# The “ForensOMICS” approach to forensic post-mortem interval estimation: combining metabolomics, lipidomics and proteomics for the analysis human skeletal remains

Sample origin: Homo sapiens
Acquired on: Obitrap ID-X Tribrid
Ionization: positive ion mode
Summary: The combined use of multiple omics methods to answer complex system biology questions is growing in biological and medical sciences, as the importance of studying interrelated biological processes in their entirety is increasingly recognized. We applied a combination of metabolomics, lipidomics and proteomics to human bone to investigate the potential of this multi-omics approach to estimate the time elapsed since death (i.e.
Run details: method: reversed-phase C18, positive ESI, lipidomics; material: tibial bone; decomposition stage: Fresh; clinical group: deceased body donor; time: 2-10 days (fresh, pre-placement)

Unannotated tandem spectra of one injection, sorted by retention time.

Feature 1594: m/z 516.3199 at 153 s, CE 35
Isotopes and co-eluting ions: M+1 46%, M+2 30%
strong (>30%): 516.320
medium (5-30%): 79.933 86.903 89.059 103.075 185.004 373.865 406.088

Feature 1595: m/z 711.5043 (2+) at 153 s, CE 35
strong (>30%): 133.086 173.457 173.466 177.112
medium (5-30%): 183.002 197.874 206.613 221.138 228.900 258.234 362.265 368.503 385.334 405.059 423.463 452.256 564.582 731.852

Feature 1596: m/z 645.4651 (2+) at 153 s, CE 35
strong (>30%): 133.086 173.462 177.112
medium (5-30%): 117.091 134.089 147.341 147.350 147.361 147.371 178.115 199.125 221.138 229.652 313.310 637.456 829.520 1053.761 1097.793

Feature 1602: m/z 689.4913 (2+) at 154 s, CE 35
strong (>30%): 133.086 173.463 177.112 689.495
medium (5-30%): 147.339 147.349 147.360 147.369 184.073 221.138 229.651 265.163 313.310 335.220 357.336 639.136 960.610 1299.373

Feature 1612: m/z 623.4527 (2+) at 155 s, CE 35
strong (>30%): 133.086 177.112
medium (5-30%): 117.091 134.089 173.457 173.466 175.096 178.115 184.073 199.125 199.627 221.138 221.639 313.309 357.337 615.440 1009.743 1053.768

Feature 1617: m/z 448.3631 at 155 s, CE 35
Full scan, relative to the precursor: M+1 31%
strong (>30%): 70.065 71.085 78.035 85.101 89.060 105.070 133.086 171.138 177.112 184.029 339.954
medium (5-30%): 75.984 147.024

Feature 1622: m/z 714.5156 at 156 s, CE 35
strong (>30%): 89.060 95.086 225.043 283.265 367.253 399.240 417.076 526.033 714.506

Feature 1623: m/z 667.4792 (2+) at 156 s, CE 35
strong (>30%): 133.086 177.112 221.138
medium (5-30%): 173.456 173.466 199.125 309.191 313.310 353.216 357.336 659.464 667.474 872.543 1008.739 1009.735 1096.794 1140.818 1141.813

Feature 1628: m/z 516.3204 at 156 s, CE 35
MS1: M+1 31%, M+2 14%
strong (>30%): 516.320
medium (5-30%): 73.920 80.014 95.091 102.055 103.075 147.101 231.879 245.138 384.941 481.352

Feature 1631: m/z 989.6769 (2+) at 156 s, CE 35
strong (>30%): 173.458 173.467 1919.477
medium (5-30%): 161.806 177.112 182.824 184.983 395.394 598.755 1291.666 1841.827 1919.210

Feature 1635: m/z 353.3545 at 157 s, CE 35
strong (>30%): 353.353
medium (5-30%): 70.065 81.070 95.085 255.319

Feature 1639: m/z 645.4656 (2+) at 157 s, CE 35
strong (>30%): 133.086 173.457 177.112 221.138
medium (5-30%): 117.091 173.466 199.125 357.336 636.950 637.452 645.469 784.491 872.537 916.572 920.692 964.715 1008.738 1052.765

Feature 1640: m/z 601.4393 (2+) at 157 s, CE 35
strong (>30%): 133.086 173.461 177.112
medium (5-30%): 117.091 124.080 199.125 221.138 265.164 309.191 313.310 357.336 593.426 635.386 696.436 723.435 767.465 828.516 1008.735

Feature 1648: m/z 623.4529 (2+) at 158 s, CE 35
strong (>30%): 133.086 173.459 177.112
medium (5-30%): 117.091 184.073 199.125 207.638 221.138 229.652 265.164 313.310 614.936 669.570 828.508 916.567 920.683 1008.743 1009.742

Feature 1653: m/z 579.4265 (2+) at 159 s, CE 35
strong (>30%): 133.086 177.112 221.138
medium (5-30%): 117.091 173.464 199.125 265.164 283.175 313.310 357.336 571.413 635.386 740.464 767.460 784.489 877.662 920.683 964.713

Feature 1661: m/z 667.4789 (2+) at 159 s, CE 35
strong (>30%): 133.086 173.457 177.112
medium (5-30%): 134.089 173.466 184.073 199.125 221.138 236.928 313.308 353.219 357.337 547.343 587.470 667.482 895.847 960.600 1140.809

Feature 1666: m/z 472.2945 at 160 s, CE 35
strong (>30%): 81.070 85.867 93.995 103.039 103.075 133.085 311.257

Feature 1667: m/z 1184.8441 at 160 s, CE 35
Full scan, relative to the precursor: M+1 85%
strong (>30%): 133.086
medium (5-30%): 117.090 119.150 177.112 482.493 483.842 790.204 1129.570 1168.820

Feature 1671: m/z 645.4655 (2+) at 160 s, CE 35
strong (>30%): 133.086 173.461
medium (5-30%): 119.285 130.774 140.805 153.976 177.111 180.348 188.205 221.138 221.639 306.046 313.309 358.638 444.939 537.016 645.471 1061.831

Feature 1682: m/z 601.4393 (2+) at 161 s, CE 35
strong (>30%): 133.086 173.464 177.112
medium (5-30%): 134.089 137.069 138.582 146.448 147.080 173.449 221.139 313.308 341.166 348.930 374.846 555.367 560.237 921.697 1057.238

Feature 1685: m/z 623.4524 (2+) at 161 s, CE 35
strong (>30%): 133.086 147.350 147.361 173.464 177.112 615.441
medium (5-30%): 117.091 147.313 147.341 147.371 173.455 184.073 197.535 212.478 221.138 261.160 325.221 326.871

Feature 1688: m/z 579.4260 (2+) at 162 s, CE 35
strong (>30%): 133.086 173.464 177.112 221.138
medium (5-30%): 117.091 173.454 238.516 243.153 279.433 309.191 341.777 357.337 458.787 618.914 652.412 730.795 784.489 965.716

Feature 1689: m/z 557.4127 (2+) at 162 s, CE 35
strong (>30%): 133.086 173.464 177.112 221.138
medium (5-30%): 117.091 173.455 199.125 265.164 313.310 428.261 428.764 547.333 548.901 635.383 679.411 740.462 832.636 964.712

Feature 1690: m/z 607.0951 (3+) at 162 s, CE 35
strong (>30%): 173.460 177.112 221.138
medium (5-30%): 168.107 199.125 221.640 229.650 243.652 251.664 283.176 309.190 341.342 353.217 497.469 927.145 989.470 1329.726 1596.276

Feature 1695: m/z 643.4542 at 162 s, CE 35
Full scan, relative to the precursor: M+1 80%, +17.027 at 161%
strong (>30%): 643.453
medium (5-30%): 85.101 87.044 89.060 115.943 133.086 150.849 177.113 308.285 352.894 510.875 526.101 606.553

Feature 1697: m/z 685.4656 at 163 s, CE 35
strong (>30%): 685.464
medium (5-30%): 89.060 133.086 138.858 597.374
weak (<5%): 190.886 196.168 202.931 228.017 248.286 394.027

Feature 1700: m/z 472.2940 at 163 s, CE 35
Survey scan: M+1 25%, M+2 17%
strong (>30%): 81.070 89.060 95.023 133.086 176.009 200.164 201.112 311.258 382.797 437.326

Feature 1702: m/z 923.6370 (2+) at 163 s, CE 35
strong (>30%): 173.463
medium (5-30%): 169.056 170.309 175.729 177.112 184.073 204.342 221.138 224.963 225.426 231.998 325.348 452.400 453.635 480.483 871.813 907.738 1617.174

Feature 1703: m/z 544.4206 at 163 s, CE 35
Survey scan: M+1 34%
strong (>30%): 89.059 111.092 165.160 339.289 367.451 509.348
medium (5-30%): 184.852

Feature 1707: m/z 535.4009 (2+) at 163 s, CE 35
strong (>30%): 133.086 173.462 177.112 221.138
medium (5-30%): 102.067 117.091 199.125 265.165 309.191 313.310 357.337 406.249 406.751 591.359 635.386 679.412 696.439 723.439

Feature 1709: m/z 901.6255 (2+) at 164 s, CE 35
strong (>30%): 147.357 173.460 177.112 184.073
medium (5-30%): 147.347 147.367 147.376 175.097 221.138 290.699 385.368 555.388 893.603 894.111 903.128 1386.916 1387.147 1635.909

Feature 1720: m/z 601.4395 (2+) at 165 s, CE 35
strong (>30%): 133.086 173.460
medium (5-30%): 117.091 121.752 123.197 134.089 146.469 170.172 177.112 190.402 197.578 221.138 249.797 317.703 338.074

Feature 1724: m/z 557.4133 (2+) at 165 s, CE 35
strong (>30%): 133.086 173.459 177.112
medium (5-30%): 117.091 134.089 173.468 199.125 221.138 265.164 372.230 428.262 591.356 635.386 723.441 740.460 784.487 920.686 950.624

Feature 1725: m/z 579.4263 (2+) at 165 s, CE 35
strong (>30%): 133.086 173.464 177.112
medium (5-30%): 117.091 142.122 155.099 173.455 199.125 221.138 243.152 309.191 313.310 570.915 635.386 696.439 784.492 964.716 1008.733

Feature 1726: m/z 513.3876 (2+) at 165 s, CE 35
strong (>30%): 133.086 173.462 177.112
medium (5-30%): 117.091 134.089 155.099 199.125 221.138 283.175 313.309 327.201 328.204 384.236 503.306 547.332 591.359 635.385 696.437

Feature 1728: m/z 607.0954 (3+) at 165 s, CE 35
strong (>30%): 147.346 147.356 147.366 147.376 173.457 173.466 177.112 199.125 221.138 309.189 562.319 591.356
medium (5-30%): 147.386 221.640 353.217 385.368 730.537 1199.037

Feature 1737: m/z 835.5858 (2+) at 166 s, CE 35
strong (>30%): 173.462 177.112
medium (5-30%): 146.598 184.073 221.138 229.652 230.466 309.371 341.340 342.347 385.366 427.758 717.024 755.524 827.567 865.347 883.326 1345.962

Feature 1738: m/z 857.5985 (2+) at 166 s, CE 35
strong (>30%): 173.460 177.112
medium (5-30%): 175.097 184.073 184.224 221.138 258.019 272.666 341.343 415.344 460.567 840.563 850.089 946.602 992.498 1004.615 1081.605 1181.721

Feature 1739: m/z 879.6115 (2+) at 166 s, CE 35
strong (>30%): 173.458 177.112
medium (5-30%): 173.468 178.115 184.073 221.138 265.164 309.190 341.343 385.369 404.953 731.110 854.826 872.110 1169.841 1181.731 1475.243 1479.033

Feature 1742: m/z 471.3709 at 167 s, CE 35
strong (>30%): 71.085 89.060 89.119 120.919 283.243 471.366

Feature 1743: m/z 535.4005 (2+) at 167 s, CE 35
strong (>30%): 133.086 173.459 177.112 221.138
medium (5-30%): 117.091 129.102 199.125 243.151 313.310 357.337 406.249 406.752 526.889 547.334 591.359 679.407 832.632 876.658

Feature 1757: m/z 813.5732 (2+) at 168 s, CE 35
strong (>30%): 173.459 177.112 184.073 221.138 341.341 813.569
medium (5-30%): 175.096 199.125 265.164 309.190 353.217 355.792 385.368 805.558 1048.640 1301.927 1344.948 1345.951

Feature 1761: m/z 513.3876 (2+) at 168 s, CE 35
strong (>30%): 133.086 173.457 177.112
medium (5-30%): 117.091 173.466 199.125 221.138 243.151 327.202 357.335 384.236 384.738 503.307 547.331 591.356 608.388 635.383 696.437

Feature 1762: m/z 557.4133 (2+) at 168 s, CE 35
strong (>30%): 133.086 173.459 177.112
medium (5-30%): 117.091 134.089 167.070 173.453 173.467 178.115 220.972 221.139 313.274 339.290 523.362 652.413 653.418 724.439 789.608

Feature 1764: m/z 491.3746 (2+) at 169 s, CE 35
strong (>30%): 133.086 177.112
medium (5-30%): 97.101 102.067 117.091 155.099 173.464 199.125 221.138 265.164 309.191 362.222 362.724 459.280 503.307 547.333 591.359 635.385

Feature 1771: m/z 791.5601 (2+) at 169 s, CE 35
strong (>30%): 133.086 173.460 177.112 221.138 791.564
medium (5-30%): 147.361 184.073 229.652 265.165 341.342 385.368 774.571 783.546 1004.629 1092.674 1124.828 1257.897 1300.912

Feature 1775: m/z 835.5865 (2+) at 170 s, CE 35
strong (>30%): 173.460 177.112 184.073 221.138
medium (5-30%): 243.152 251.663 283.175 309.191 341.342 385.369 718.503 783.572 818.591 827.572 828.077 1137.701 1181.710 1301.923

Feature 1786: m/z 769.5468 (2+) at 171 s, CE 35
strong (>30%): 133.086 173.465 177.112 221.138
medium (5-30%): 131.070 173.454 199.125 309.191 341.342 385.368 761.031 761.531 769.545 916.571 1004.617 1212.867 1256.894 1345.961

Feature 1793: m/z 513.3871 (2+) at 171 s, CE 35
strong (>30%): 133.086 173.459 177.112 221.138
medium (5-30%): 134.089 199.125 313.309 327.201 328.204 384.236 384.737 392.750 496.393 503.309 547.331 591.358 635.387 696.436

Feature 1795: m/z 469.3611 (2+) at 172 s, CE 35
strong (>30%): 133.086 177.112
medium (5-30%): 147.352 147.363 155.099 173.461 199.125 221.138 283.175 284.178 340.209 425.188 452.367 459.281 503.306 547.332 591.358 635.384

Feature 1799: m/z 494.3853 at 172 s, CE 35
strong (>30%): 70.065 71.085 89.060 101.002 192.002 218.112 350.828

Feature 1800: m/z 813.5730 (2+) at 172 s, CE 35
strong (>30%): 147.360 173.456 173.465 177.112 184.073 221.138 806.055
medium (5-30%): 147.369 265.164 341.340 353.217 372.237 386.371 796.551 805.559 1181.731 1301.925 1389.990

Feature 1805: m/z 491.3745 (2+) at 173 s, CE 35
strong (>30%): 133.086 173.462 177.112 221.138 362.222
medium (5-30%): 155.099 199.125 243.152 265.164 309.189 313.310 362.724 459.279 503.306 547.333 591.357 635.382 636.386

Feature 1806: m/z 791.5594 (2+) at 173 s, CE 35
strong (>30%): 133.086 177.112 791.565
medium (5-30%): 147.357 173.456 173.465 184.073 199.125 221.138 265.165 341.341 353.218 783.546 1004.612 1048.648 1168.848 1256.896 1345.967

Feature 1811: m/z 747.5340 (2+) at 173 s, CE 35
strong (>30%): 133.086 173.458 177.112
medium (5-30%): 134.089 184.073 199.626 221.138 283.175 341.341 397.244 517.344 740.024 740.525 749.038 749.559 962.604 1170.859 1214.876

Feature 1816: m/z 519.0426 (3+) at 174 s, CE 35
strong (>30%): 133.086 173.463
medium (5-30%): 134.089 152.664 160.136 166.758 173.454 176.340 177.112 179.942 311.931 341.340 352.766 397.244 540.627 898.123 1152.835 1495.351

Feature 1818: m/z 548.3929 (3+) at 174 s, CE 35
strong (>30%): 173.462
medium (5-30%): 177.112 195.047 197.713 199.124 199.205 199.451 200.886 221.137 228.671 232.380 261.860 717.714 819.351 1065.172 1314.522

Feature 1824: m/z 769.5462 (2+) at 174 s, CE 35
strong (>30%): 133.086 173.461 177.112 221.138
medium (5-30%): 199.125 265.164 341.342 353.218 385.368 761.032 761.534 769.545 960.593 1092.671 1124.823 1213.874 1256.902 1301.927

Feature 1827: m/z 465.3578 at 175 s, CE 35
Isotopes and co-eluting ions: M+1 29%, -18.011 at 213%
strong (>30%): 67.054 70.065 109.101 465.358
medium (5-30%): 69.074 73.037 142.130 187.963 207.190 219.230 343.697 404.074

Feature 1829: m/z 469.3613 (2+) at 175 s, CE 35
strong (>30%): 133.086 173.463 177.112 283.175
medium (5-30%): 102.067 117.091 134.089 173.454 199.125 221.138 284.177 337.292 340.209 425.188 452.367 503.306 547.333 591.359

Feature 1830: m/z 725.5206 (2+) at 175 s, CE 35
strong (>30%): 133.086 177.112
medium (5-30%): 173.458 199.125 221.138 265.164 309.190 341.342 385.368 397.244 717.007 717.509 725.521 960.592 1125.827 1168.849 1212.874 1213.881

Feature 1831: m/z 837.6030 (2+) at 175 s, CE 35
strong (>30%): 184.073 837.602
medium (5-30%): 173.461 185.077 679.476 719.507 801.586 819.596
weak (<5%): 147.341 147.351 147.362 147.371 318.984 738.946 778.923 783.579 784.587 868.397

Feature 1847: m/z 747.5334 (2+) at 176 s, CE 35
strong (>30%): 133.086 173.463 177.112 221.138
medium (5-30%): 173.454 251.664 309.190 341.341 385.368 397.243 739.019 739.520 747.535 1004.612 1136.693 1168.848 1169.845 1257.898

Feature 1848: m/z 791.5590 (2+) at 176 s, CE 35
strong (>30%): 133.086 173.459 177.112 184.073 791.568
medium (5-30%): 185.077 211.011 221.138 229.651 243.150 341.341 385.367 511.659 516.714 773.542 1137.121 1313.042 1570.849

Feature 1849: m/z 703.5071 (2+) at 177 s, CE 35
strong (>30%): 133.086 177.112 221.138
medium (5-30%): 173.456 173.466 184.073 199.125 251.664 265.164 309.190 341.342 353.217 385.368 694.993 695.494 916.565 1080.796 1125.826

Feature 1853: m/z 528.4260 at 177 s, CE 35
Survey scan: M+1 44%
strong (>30%): 89.059 90.908 110.011 133.086 145.019 176.824 310.930 312.912 371.202
medium (5-30%): 92.065 269.748

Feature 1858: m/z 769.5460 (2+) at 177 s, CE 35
strong (>30%): 133.086 173.455 173.465 177.112 769.545
medium (5-30%): 190.895 194.959 199.125 221.138 243.152 334.668 341.343 593.391 707.180 761.533 1213.876 1455.908 1475.453

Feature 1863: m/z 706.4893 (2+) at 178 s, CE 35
strong (>30%): 173.462 184.073 706.495
medium (5-30%): 133.086 469.760 597.969 625.446 646.500 666.591 697.496 745.420 833.468 921.524 953.216 965.550 966.551 1173.802 1217.837

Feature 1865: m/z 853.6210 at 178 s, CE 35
strong (>30%): 94.095 95.086 107.085 121.102 184.073 199.122 203.982 233.999 363.373

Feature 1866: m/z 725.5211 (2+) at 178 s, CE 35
strong (>30%): 133.086 173.461 177.112
medium (5-30%): 199.125 221.138 243.151 265.165 309.191 341.342 353.217 385.368 717.508 725.517 916.563 1080.800 1168.847 1212.871 1213.876

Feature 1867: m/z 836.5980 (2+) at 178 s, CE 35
strong (>30%): 184.073 836.601
medium (5-30%): 173.459 678.470 800.581 818.589
weak (<5%): 147.351 147.362 177.112 227.128 277.216 505.351 507.365 521.346 718.503 773.558 782.568 783.574

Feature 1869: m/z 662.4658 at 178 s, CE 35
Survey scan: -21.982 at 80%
strong (>30%): 627.461 662.467
medium (5-30%): 111.915 112.971 184.073 277.216 497.805

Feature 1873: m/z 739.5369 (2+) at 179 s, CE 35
strong (>30%): 133.086 147.357 173.463 1433.008 1434.007
medium (5-30%): 147.348 147.368 147.377 150.082 177.112 216.967 227.127 237.837 267.939 304.302 437.794 856.527 1127.038

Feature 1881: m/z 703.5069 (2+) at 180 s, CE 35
strong (>30%): 133.086 173.460
medium (5-30%): 128.912 131.070 150.860 177.112 178.259 197.695 221.138 222.634 273.003 355.703 493.220 828.504 873.543 983.152 1304.313 1306.600
